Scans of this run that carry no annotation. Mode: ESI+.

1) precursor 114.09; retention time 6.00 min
strong (>30%): 114.092 90.948
medium (5-30%): 108.959
weak (<5%): 96.081 79.055 91.001 91.058 97.065

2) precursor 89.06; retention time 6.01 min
strong (>30%): 87.005
medium (5-30%): 77.999
weak (<5%): 86.007

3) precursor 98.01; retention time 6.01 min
strong (>30%): 87.005
medium (5-30%): 77.999 90.949 96.010
weak (<5%): 86.007 79.966

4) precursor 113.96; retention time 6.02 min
strong (>30%): 90.948
medium (5-30%): 79.055 108.959 91.002 91.058
weak (<5%): 96.081 97.066 77.943

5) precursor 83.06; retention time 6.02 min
strong (>30%): 83.061
medium (5-30%): 80.035

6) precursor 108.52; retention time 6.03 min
strong (>30%): 86.007 81.071
medium (5-30%): 81.034 77.002 85.007 80.058 79.055 88.005 92.058
weak (<5%): 90.109 84.011 105.131 80.050

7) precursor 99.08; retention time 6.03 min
strong (>30%): 88.005 81.071 87.005 97.010
medium (5-30%): 99.081 77.999 79.055 90.948
weak (<5%): 96.010 81.034

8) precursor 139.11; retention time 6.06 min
strong (>30%): 116.972 121.029 139.112
medium (5-30%): 93.070 115.964 121.102 83.050 97.065 113.964 95.086 81.071 83.086 111.081 79.054
weak (<5%): 95.049

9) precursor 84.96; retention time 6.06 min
strong (>30%): 84.960 85.029
medium (5-30%): 85.065
weak (<5%): 85.051

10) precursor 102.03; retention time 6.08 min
strong (>30%): 79.019 88.024
weak (<5%): 84.053 91.001 90.001

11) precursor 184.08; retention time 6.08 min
strong (>30%): 106.037 105.034
medium (5-30%): 113.964 101.951
weak (<5%): 114.967 119.961 142.962

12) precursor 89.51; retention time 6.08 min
strong (>30%): 87.005
medium (5-30%): 77.999 75.497
weak (<5%): 87.506 86.506 84.502

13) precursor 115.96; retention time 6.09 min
strong (>30%): 93.037 75.027 92.949
medium (5-30%): 98.069 88.076

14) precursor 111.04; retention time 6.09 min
strong (>30%): 88.005 97.010
medium (5-30%): 93.070 87.005
weak (<5%): 79.000 91.055 83.086 77.999 83.050

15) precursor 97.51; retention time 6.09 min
strong (>30%): 86.007
medium (5-30%): 77.002 79.055 90.948 95.012
weak (<5%): 79.879 93.050

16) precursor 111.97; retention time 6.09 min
strong (>30%): 89.003 98.008
medium (5-30%): 88.953 88.005
weak (<5%): 111.968 79.997 94.074 107.001

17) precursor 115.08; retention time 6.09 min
strong (>30%): 97.065
medium (5-30%): 79.055
weak (<5%): 91.949 97.029 77.924 79.943

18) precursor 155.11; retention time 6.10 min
strong (>30%): 113.964 95.086
medium (5-30%): 109.102 81.070 131.974 83.086 155.107 137.096 131.951 90.948 137.133 83.930 93.070 113.941
weak (<5%): 149.961 95.050 109.065 99.045

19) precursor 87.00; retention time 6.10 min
strong (>30%): 85.007

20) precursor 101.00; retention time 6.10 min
strong (>30%): 83.050 89.003
medium (5-30%): 98.008
weak (<5%): 84.089 90.001

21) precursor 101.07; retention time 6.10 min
strong (>30%): 83.050
medium (5-30%): 89.003 101.072 90.001 98.008
weak (<5%): 84.090 83.086 99.007

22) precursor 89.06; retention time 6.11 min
strong (>30%): 87.005
medium (5-30%): 77.999
weak (<5%): 86.007

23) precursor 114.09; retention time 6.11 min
strong (>30%): 114.092 90.948
medium (5-30%): 79.055 108.959
weak (<5%): 96.081 91.058 91.001 97.065

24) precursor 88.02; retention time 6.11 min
strong (>30%): 86.007 88.022
medium (5-30%): 77.002 76.998
weak (<5%): 85.008

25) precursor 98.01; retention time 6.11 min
strong (>30%): 87.005
medium (5-30%): 77.999 86.007 90.948
weak (<5%): 96.010

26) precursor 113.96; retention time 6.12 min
strong (>30%): 90.948
medium (5-30%): 79.055 96.081 91.058
weak (<5%): 108.959 91.002 100.944 97.066 86.023

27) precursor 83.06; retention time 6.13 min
strong (>30%): 83.061
medium (5-30%): 80.035

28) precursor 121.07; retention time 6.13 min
strong (>30%): 93.070
medium (5-30%): 91.055
weak (<5%): 79.055 103.055 105.071

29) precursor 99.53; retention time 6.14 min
strong (>30%): 88.005 97.010 81.071
medium (5-30%): 79.055 83.086 79.019 79.000 86.004
weak (<5%): 87.005 90.948 76.999

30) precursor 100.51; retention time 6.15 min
strong (>30%): 89.003 83.050 83.086 98.008
medium (5-30%): 86.004 82.074 79.997
weak (<5%): 76.999 95.010 84.090

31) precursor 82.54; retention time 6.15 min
strong (>30%): 80.035

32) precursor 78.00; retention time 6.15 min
strong (>30%): 77.999

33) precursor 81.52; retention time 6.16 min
strong (>30%): 79.055 79.019

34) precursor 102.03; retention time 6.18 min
strong (>30%): 79.019
medium (5-30%): 88.024 84.053
weak (<5%): 91.001 90.001

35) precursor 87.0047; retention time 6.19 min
strong (>30%): 87.004
medium (5-30%): 85.007 82.089

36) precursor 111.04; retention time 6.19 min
strong (>30%): 88.005 97.010
medium (5-30%): 93.070 78.999 91.055
weak (<5%): 87.005 83.050 79.019 83.086 106.015

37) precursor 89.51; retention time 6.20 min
strong (>30%): 87.005
medium (5-30%): 77.999 75.497
weak (<5%): 87.506 86.506

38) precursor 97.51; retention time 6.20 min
strong (>30%): 86.007
medium (5-30%): 77.002 79.055 90.948 88.953
weak (<5%): 94.093 77.031

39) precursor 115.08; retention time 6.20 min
strong (>30%): 97.065
medium (5-30%): 90.948 91.949
weak (<5%): 79.055 97.102

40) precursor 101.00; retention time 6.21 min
strong (>30%): 83.050 89.003
medium (5-30%): 98.008
weak (<5%): 90.001 84.090 101.004 83.086

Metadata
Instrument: Q Exactive
Dose: 100 pM
Method: Q Exactive
Run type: standard
Material: mixture of 137 standard compounds
Study: 137 Standarts QE No Background
MassIVE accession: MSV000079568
